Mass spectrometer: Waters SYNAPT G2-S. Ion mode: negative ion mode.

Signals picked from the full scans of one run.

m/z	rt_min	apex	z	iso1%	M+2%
403.197	2.20	1.8e4	1	21	-
261.088	2.20	1.6e4	-	-	-
463.088	2.20	1.1e4	1	22	-
230.103	2.20	9.5e3	-	-	-
709.109	2.20	8.7e3	-	-	-
266.994	2.20	6.8e3	-	-	-
188.093	2.20	6.6e3	-	-	-
204.981	2.23	1.1e5	1	6	4
234.080	2.23	1.0e4	-	-	-
125.024	2.23	9.5e3	-	-	-
363.166	2.23	6.8e3	1	16	-
193.035	2.23	5.8e3	-	-	-
389.182	2.25	5.5e3	-	-	-
242.997	2.27	1.1e4	-	-	-
446.994	2.27	8.8e3	1	15	7
212.002	2.28	1.7e6	1	7	3
178.051	2.28	7.6e5	1	7	1
134.061	2.28	1.5e5	1	6	-
269.114	2.28	3.6e4	-	-	-
364.140	2.28	3.1e4	-	-	-
132.045	2.28	1.3e4	1	7	-
222.080	2.28	1.2e4	-	-	-
399.166	2.28	1.2e4	-	-	-
210.076	2.28	1.1e4	-	-	-
287.124	2.28	7.4e3	-	-	-
250.072	2.28	5.7e3	-	-	-
188.986	2.30	3.5e5	1	5	3
404.192	2.30	1.5e5	1	16	-
230.996	2.30	1.2e5	1	8	4
253.050	2.30	7.0e4	-	-	-
642.093	2.30	6.1e4	1	29	-
430.086	2.30	4.6e4	1	16	-
109.029	2.30	4.0e4	1	7	-
319.139	2.30	2.4e4	1	15	-
175.024	2.30	2.1e4	-	-	-
617.202	2.30	1.7e4	1	29	-
113.024	2.30	1.0e4	-	-	-
151.040	2.30	1.0e4	1	13	-
415.161	2.30	7.8e3	1	24	-
295.129	2.32	2.0e5	1	12	-
287.023	2.32	1.8e4	1	13	-
242.013	2.32	1.6e4	1	10	-
162.056	2.32	5.8e3	1	12	-
401.181	2.33	3.1e4	1	19	-
459.093	2.33	2.5e4	1	25	-
332.080	2.33	1.8e4	1	16	-
387.166	2.35	3.1e4	1	19	-
129.055	2.35	8.1e3	-	-	-
348.087	2.37	2.1e5	1	11	4
708.128	2.37	9.8e4	1	28	-
495.119	2.37	2.4e4	-	-	-
741.139	2.37	1.2e4	-	-	-
371.134	2.39	6.2e4	-	-	-
222.026	2.39	4.6e4	-	-	-
584.144	2.39	8.2e3	-	-	-
404.192	2.41	3.2e5	1	16	-
617.202	2.41	3.9e4	1	29	-
403.196	2.41	1.2e4	-	-	-
256.065	2.41	9.2e3	-	-	-
650.212	2.41	7.7e3	-	-	-
180.066	2.43	9.8e3	-	-	-
301.140	2.43	8.7e3	-	-	-
415.160	2.43	8.0e3	1	30	-
347.134	2.43	7.4e3	1	13	-
250.072	2.45	4.6e4	-	-	-
212.093	2.45	5.4e3	-	-	-
295.130	2.47	8.8e3	1	15	-
299.077	2.48	3.3e4	1	13	2
293.016	2.48	1.7e4	1	11	9
243.124	2.48	6.5e3	-	-	-
336.072	2.48	6.3e3	-	-	-
113.024	2.50	7.7e3	-	-	-
193.035	2.50	7.5e3	-	-	-
217.108	2.50	6.4e3	-	-	-
431.098	2.52	3.0e5	1	18	3
863.204	2.52	7.4e4	1	41	11
172.097	2.52	3.2e4	1	6	-
255.066	2.52	2.2e4	-	-	-
435.140	2.52	2.1e4	-	-	-
130.087	2.52	1.4e4	-	-	-
175.025	2.52	1.4e4	-	-	-
190.051	2.52	1.4e4	-	-	-
146.061	2.52	1.3e4	-	-	-
121.029	2.52	1.3e4	-	-	-
644.108	2.52	1.1e4	1	34	-
239.092	2.52	8.0e3	-	-	-
131.071	2.52	5.8e3	-	-	-
885.186	2.52	5.5e3	-	-	-
192.066	2.53	9.3e4	1	8	-
225.113	2.53	1.3e4	1	12	-
275.023	2.53	1.2e4	1	13	8
239.997	2.53	7.3e3	1	12	-
172.991	2.55	7.1e4	-	-	-
307.140	2.55	6.2e4	1	12	3
224.092	2.55	3.2e4	1	11	-
293.063	2.55	2.6e4	1	11	8
319.140	2.55	2.3e4	-	-	-
253.035	2.55	2.2e4	1	13	-
416.192	2.55	2.1e4	-	-	-
403.197	2.55	1.0e4	-	-	-
130.998	2.55	9.0e3	-	-	-
103.003	2.55	6.7e3	-	-	-
404.193	2.55	6.1e3	-	-	-
124.040	2.55	5.6e3	-	-	-
401.181	2.57	1.5e4	1	20	-
418.208	2.61	2.5e4	-	-	-
273.007	2.61	2.2e4	1	11	5
218.996	2.61	1.4e4	1	9	5
429.083	2.63	3.8e4	1	20	-
252.051	2.63	6.2e3	-	-	-
163.040	2.65	1.4e4	1	10	-
399.166	2.65	9.9e3	1	25	-
119.050	2.65	9.5e3	-	-	-
172.098	2.67	1.1e5	1	8	-
130.087	2.67	6.1e4	-	-	-
295.130	2.67	3.2e4	1	17	-
159.066	2.67	3.0e4	-	-	-
363.130	2.67	1.1e4	1	17	-
115.076	2.67	8.5e3	-	-	-
405.212	2.67	7.4e3	-	-	-
397.150	2.67	5.9e3	1	25	-
214.108	2.68	1.7e4	1	10	-
416.192	2.68	1.2e4	1	19	-
325.093	2.68	1.1e4	-	-	-
189.076	2.70	2.3e4	-	-	-
347.134	2.70	1.2e4	-	-	-
227.129	2.70	7.6e3	-	-	-
283.082	2.73	4.2e4	-	-	-
360.148	2.73	1.8e4	1	23	-
380.062	2.73	1.2e4	1	19	-
254.049	2.73	9.3e3	1	9	-
258.991	2.73	9.0e3	-	-	-
113.024	2.73	6.8e3	-	-	-
206.082	2.73	5.4e3	-	-	-
182.082	2.75	3.7e5	1	7	-
173.082	2.75	9.8e3	-	-	-
433.114	2.80	2.4e5	1	17	3
194.045	2.80	1.6e5	1	8	-
231.077	2.80	1.2e5	1	11	-
150.056	2.80	1.1e5	1	7	-
347.134	2.80	2.3e4	1	18	-
399.166	2.81	1.2e4	1	22	-
431.098	2.83	2.9e5	1	17	-
863.204	2.83	2.1e4	-	-	-
635.198	2.83	1.7e4	1	32	-
374.136	2.83	1.5e4	1	21	-
170.082	2.83	1.1e4	-	-	-
453.080	2.83	9.0e3	1	21	-
380.175	2.83	7.0e3	1	18	-
644.108	2.83	6.4e3	-	-	-
375.165	2.85	1.7e4	-	-	-
123.045	2.85	6.8e3	-	-	-
293.015	2.85	5.6e3	1	12	18
121.065	2.85	5.4e3	-	-	-
203.002	2.87	6.2e4	1	8	-
345.155	2.87	9.8e3	1	19	-
549.161	2.87	6.3e3	1	30	-
401.181	2.88	2.1e4	1	19	-
297.098	2.88	9.8e3	-	-	-
245.012	2.90	2.8e5	1	8	3
242.140	2.90	5.0e4	1	13	-
172.098	2.90	3.2e4	-	-	-
303.181	2.90	2.7e4	1	14	-
403.197	2.90	1.3e4	1	22	6
337.039	2.90	5.5e3	-	-	-
184.098	2.92	1.0e6	1	7	1
212.002	2.92	3.3e5	1	7	3
430.208	2.92	2.7e4	1	20	-
140.108	2.92	1.8e4	-	-	-
445.077	2.93	1.9e5	1	17	-
891.163	2.93	7.1e4	1	39	-
269.045	2.93	5.8e4	1	13	-
658.087	2.93	2.0e4	1	29	10
175.024	2.93	1.4e4	1	7	-
616.204	2.93	6.7e3	1	33	-
194.082	2.93	6.3e3	-	-	-
113.024	2.93	6.1e3	-	-	-
165.055	2.96	3.1e4	1	10	-
253.050	2.96	3.1e4	1	16	-
147.045	2.96	1.2e4	-	-	-
475.087	2.96	9.3e3	1	24	-
361.150	2.98	9.7e3	1	22	-
240.124	2.98	9.1e3	1	14	-
228.124	2.98	6.9e3	-	-	-
217.108	3.00	5.5e4	1	9	-
345.155	3.00	1.5e4	1	16	-
164.035	3.03	6.1e3	-	-	-
595.166	3.05	1.7e4	1	26	-
447.093	3.07	2.0e5	1	17	4
349.150	3.07	1.7e5	1	12	2
895.193	3.07	3.0e4	-	-	-
271.061	3.07	2.7e4	1	15	-
219.123	3.07	2.0e4	1	11	-
228.124	3.07	1.1e4	1	12	-
797.250	3.07	9.3e3	-	-	-
175.024	3.07	8.9e3	1	9	-
660.103	3.07	6.8e3	1	34	-
172.098	3.08	3.2e5	1	6	1
367.184	3.08	1.6e4	1	19	-
361.150	3.08	1.1e4	-	-	-
128.108	3.08	8.3e3	-	-	-
199.097	3.08	6.8e3	-	-	-
308.077	3.10	7.8e3	-	-	-
320.117	3.10	5.4e3	1	16	7
201.113	3.15	1.1e4	1	8	-
278.106	3.16	9.8e3	1	11	-
591.172	3.16	5.8e3	-	-	-
175.097	3.18	1.2e4	-	-	-
361.150	3.20	3.0e4	1	14	-
347.134	3.20	1.7e4	1	16	-
244.119	3.20	1.2e4	-	-	-
281.114	3.21	1.1e5	1	13	2
204.066	3.21	6.8e4	1	11	-
237.124	3.21	1.0e4	-	-	-
303.097	3.21	7.5e3	-	-	-
242.140	3.23	1.7e4	1	12	-
359.171	3.23	5.6e3	1	22	-
383.171	3.25	3.8e4	1	18	-
477.177	3.25	2.9e4	1	22	-
345.119	3.25	1.2e4	1	21	-
385.186	3.27	1.4e4	-	-	-
303.108	3.27	8.6e3	1	19	-
443.062	3.28	6.9e3	1	22	-
445.077	3.30	1.3e4	1	21	4
265.119	3.33	3.4e4	1	13	2
322.096	3.33	7.1e3	-	-	-
477.177	3.35	1.2e5	1	21	4
361.150	3.35	2.5e4	1	18	-
121.029	3.36	2.0e4	1	7	-
237.040	3.36	6.0e3	1	11	-
277.129	3.36	5.7e3	-	-	-
206.082	3.38	3.3e5	1	9	1
295.082	3.38	2.7e4	1	13	-
435.153	3.38	1.4e4	-	-	-
162.092	3.38	9.8e3	-	-	-
113.024	3.38	6.4e3	-	-	-
385.186	3.40	4.2e4	1	18	-
399.166	3.40	1.0e4	1	19	-
433.208	3.41	8.2e3	-	-	-
347.171	3.41	5.9e3	1	18	-
405.212	3.43	6.9e3	1	24	-
325.140	3.47	5.4e4	1	15	-
266.139	3.47	1.3e4	1	17	-
387.202	3.48	5.2e5	1	16	2
775.412	3.48	7.9e4	1	35	8
449.109	3.48	4.2e4	1	20	4
837.318	3.48	2.4e4	1	39	-
273.076	3.48	1.4e4	1	15	-
797.394	3.48	1.1e4	1	42	12
201.113	3.51	8.8e3	1	9	-
363.166	3.53	7.6e3	1	19	-
445.078	3.53	6.1e3	1	20	-
277.129	3.55	1.2e4	-	-	-
447.094	3.56	1.7e4	1	23	-
242.140	3.56	5.8e3	-	-	-
385.187	3.58	7.3e3	1	22	-
325.093	3.60	1.5e4	1	14	-
593.188	3.60	6.5e3	1	35	-
144.045	3.61	5.2e4	1	8	-
306.138	3.61	1.5e4	1	16	6
377.145	3.61	7.8e3	1	15	-
324.156	3.61	6.7e3	-	-	-
383.172	3.61	6.2e3	1	22	-
210.077	3.63	6.2e3	-	-	-
216.124	3.65	3.4e4	1	12	-
245.093	3.65	1.9e4	1	15	-
277.129	3.65	1.9e4	1	11	-
116.035	3.65	9.8e3	-	-	-
449.109	3.67	6.5e3	1	22	-
417.120	3.69	3.2e5	1	17	3
835.247	3.69	6.2e4	1	41	11
857.229	3.69	9.4e3	1	47	-
439.101	3.69	5.5e3	-	-	-
636.177	3.69	5.4e3	1	33	8
204.067	3.75	8.1e5	1	9	1
160.077	3.75	2.9e5	1	7	1
431.123	3.75	5.8e4	1	21	4
103.055	3.75	2.3e4	1	10	-
130.066	3.75	1.9e4	1	10	-
132.082	3.75	1.6e4	1	10	-
245.013	3.75	1.4e4	1	11	2
652.162	3.75	1.1e4	1	39	11
117.071	3.75	1.0e4	1	12	-
355.104	3.75	7.0e3	-	-	-
289.166	3.75	6.8e3	1	15	-
447.094	3.76	2.7e4	1	22	-
389.218	3.76	1.9e4	1	21	4
295.130	3.78	3.1e4	1	15	2
187.007	3.78	8.1e3	-	-	-
644.176	3.80	8.7e3	1	41	-
417.120	3.83	7.6e5	1	18	3
835.247	3.83	2.4e5	1	40	9
857.229	3.83	2.6e4	1	42	11
175.025	3.83	6.9e3	1	13	-
433.115	3.88	1.5e4	1	21	-
321.156	3.88	6.4e3	-	-	-
383.172	3.89	1.8e4	1	20	-
254.140	3.91	4.0e4	1	12	-
505.100	3.96	7.6e3	1	26	5
187.098	4.03	1.2e5	1	8	1
125.097	4.03	1.8e4	1	7	-
209.080	4.03	1.4e4	1	10	-
341.125	4.08	1.2e5	1	14	2
237.125	4.08	3.2e4	1	12	4
195.114	4.08	5.9e3	-	-	-
485.168	4.09	1.4e4	1	22	4
203.129	4.09	8.2e3	1	15	-
311.114	4.11	5.5e3	1	17	-
263.129	4.18	5.6e3	1	14	-
349.003	4.20	1.1e4	1	19	8
387.167	4.20	1.0e4	1	16	-
489.141	4.20	7.6e3	1	25	5
214.109	4.20	5.3e3	1	16	-
361.187	4.24	6.3e3	1	15	-
194.082	4.26	5.8e3	-	-	-
269.046	4.28	5.5e4	1	15	2
171.103	4.29	6.0e3	1	11	-
903.294	4.29	5.6e3	1	42	-
385.187	4.31	2.2e5	1	16	2
771.382	4.31	1.2e4	1	43	-
268.065	4.33	1.5e4	1	14	2
270.134	4.36	7.4e3	1	13	-
345.119	4.36	7.1e3	1	24	-
189.113	4.38	1.9e4	1	8	-
203.129	4.46	5.6e3	1	13	-
279.135	4.50	1.7e4	1	15	2
447.130	4.51	7.3e3	1	25	-
268.156	4.53	4.6e5	1	11	1
537.319	4.53	5.3e4	1	28	5
559.301	4.53	2.5e4	1	28	5
336.143	4.53	7.3e3	1	14	-
477.259	4.56	8.0e3	1	29	-
186.113	4.58	1.7e5	1	8	1
395.216	4.58	1.9e4	-	-	-
395.165	4.63	5.5e3	1	19	-
267.160	4.66	9.1e3	-	-	-
263.128	4.68	7.4e3	1	18	-
261.113	4.70	1.2e4	1	20	-
225.076	4.70	9.6e3	1	12	-
361.150	4.71	5.4e3	1	13	-
488.160	4.83	6.8e3	1	26	8
373.187	4.86	1.6e5	1	15	3
747.381	4.86	1.8e4	1	35	9
441.174	4.86	9.4e3	1	18	5
264.073	4.86	8.4e3	1	12	9
769.363	4.88	8.3e3	1	38	-
425.182	4.88	5.9e3	1	23	-
263.129	4.91	7.3e3	1	12	-
323.117	4.98	3.0e4	1	13	5
155.107	4.98	1.3e4	1	10	-
387.202	4.98	9.0e3	1	21	-
259.097	5.01	1.6e4	1	22	3
387.166	5.03	9.7e3	1	19	5
266.140	5.11	7.0e3	1	15	-
383.171	5.18	3.0e4	1	18	5
203.129	5.18	8.8e3	1	13	-
452.196	5.19	6.5e3	1	20	-
349.003	5.30	5.5e3	1	23	10
203.129	5.38	1.3e4	1	11	-
186.113	5.38	9.4e3	1	11	-
449.109	5.41	1.1e4	1	24	-
253.051	5.43	8.5e4	1	12	-
155.108	5.46	1.6e4	1	10	-
199.097	5.46	7.2e3	1	13	-
221.079	5.46	7.0e3	1	11	-
255.066	5.48	2.4e4	1	14	-
371.081	5.48	1.6e4	1	17	5
410.128	5.50	5.5e3	1	25	-
301.129	5.58	6.4e3	-	-	-
385.187	5.59	2.2e4	1	20	4
375.166	5.61	1.4e4	1	19	5
335.023	5.63	1.0e4	1	17	6
443.098	5.64	1.9e4	1	23	5
198.113	5.66	1.5e4	-	-	-
153.019	5.68	2.3e4	1	8	-
155.108	5.68	1.7e4	-	-	-
199.097	5.68	8.6e3	1	11	-
221.080	5.68	5.4e3	-	-	-
449.109	5.71	1.1e4	1	19	-
439.187	5.71	8.2e3	-	-	-
387.166	5.72	7.1e3	1	16	-
467.214	5.74	8.7e3	-	-	-
421.208	5.74	5.7e3	1	19	-
333.008	5.76	4.6e5	1	12	4
253.051	5.76	1.5e5	1	13	2
419.228	5.83	7.4e3	-	-	-
201.113	5.84	1.9e5	1	8	1
139.113	5.84	1.5e4	1	10	-
198.113	5.84	1.4e4	1	12	-
387.202	5.84	1.1e4	1	26	-
223.095	5.84	1.1e4	-	-	-
703.368	5.86	2.3e4	1	35	8
256.156	5.86	1.5e4	-	-	-
445.114	5.86	5.4e3	-	-	-
363.018	5.89	2.1e4	1	18	7
283.061	5.89	6.0e3	1	15	23
335.023	5.91	1.1e4	1	16	5
439.188	5.92	7.3e4	1	23	-
291.000	5.92	1.1e4	1	13	10
777.233	5.92	5.5e3	-	-	-
